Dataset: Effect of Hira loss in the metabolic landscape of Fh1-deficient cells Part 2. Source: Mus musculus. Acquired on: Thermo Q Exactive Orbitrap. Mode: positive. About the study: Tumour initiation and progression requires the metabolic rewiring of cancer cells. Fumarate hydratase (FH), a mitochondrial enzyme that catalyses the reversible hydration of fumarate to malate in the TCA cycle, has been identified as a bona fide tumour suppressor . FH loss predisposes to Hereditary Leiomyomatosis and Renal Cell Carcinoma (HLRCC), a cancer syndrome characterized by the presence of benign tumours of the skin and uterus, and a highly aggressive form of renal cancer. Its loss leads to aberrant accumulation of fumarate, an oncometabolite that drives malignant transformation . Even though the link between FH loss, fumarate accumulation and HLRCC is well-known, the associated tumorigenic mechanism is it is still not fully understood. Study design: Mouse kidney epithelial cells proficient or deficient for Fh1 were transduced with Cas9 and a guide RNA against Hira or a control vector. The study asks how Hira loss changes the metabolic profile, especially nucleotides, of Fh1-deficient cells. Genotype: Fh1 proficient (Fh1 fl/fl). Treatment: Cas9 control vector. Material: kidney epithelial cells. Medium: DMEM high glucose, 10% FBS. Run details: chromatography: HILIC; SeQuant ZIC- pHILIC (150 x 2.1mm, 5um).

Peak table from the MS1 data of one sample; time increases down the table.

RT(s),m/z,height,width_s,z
605,329.159,1.4e5,13,-
605,117.066,1.3e5,13,-
605,468.173,1.3e5,8,-
605,389.146,1.2e5,9,-
605,330.139,1.2e5,9,-
605,162.076,1.2e5,9,-
605,486.281,1.2e5,6,-
605,482.404,1.1e5,6,-
605,187.097,1.0e5,11,-
607,309.129,3.9e5,14,-
607,95.060,3.6e5,42,-
607,702.266,2.0e5,13,-
607,128.071,1.9e5,21,-
607,203.223,1.8e5,10,-
607,183.078,1.7e5,19,-
607,253.180,1.4e5,11,-
607,506.295,1.4e5,9,-
607,147.168,1.3e5,16,-
607,275.103,1.3e5,11,-
607,546.182,1.3e5,10,-
607,164.067,1.2e5,5,-
607,343.211,1.0e5,14,-
608,403.232,9.4e5,29,1
608,88.076,7.4e5,18,-
608,136.062,3.9e5,18,-
608,105.074,3.2e5,15,-
608,216.086,3.0e5,14,-
608,212.064,2.9e5,14,-
608,236.073,2.8e5,15,-
608,344.034,2.6e5,25,-
608,347.170,2.5e5,15,-
608,111.066,2.2e5,20,-
608,346.031,2.1e5,13,-
608,131.107,2.1e5,13,-
608,160.097,1.9e5,18,-
608,146.081,1.6e5,10,-
608,432.068,1.5e5,5,-
608,461.138,1.4e5,10,-
608,172.097,1.4e5,10,-
608,256.166,1.4e5,14,-
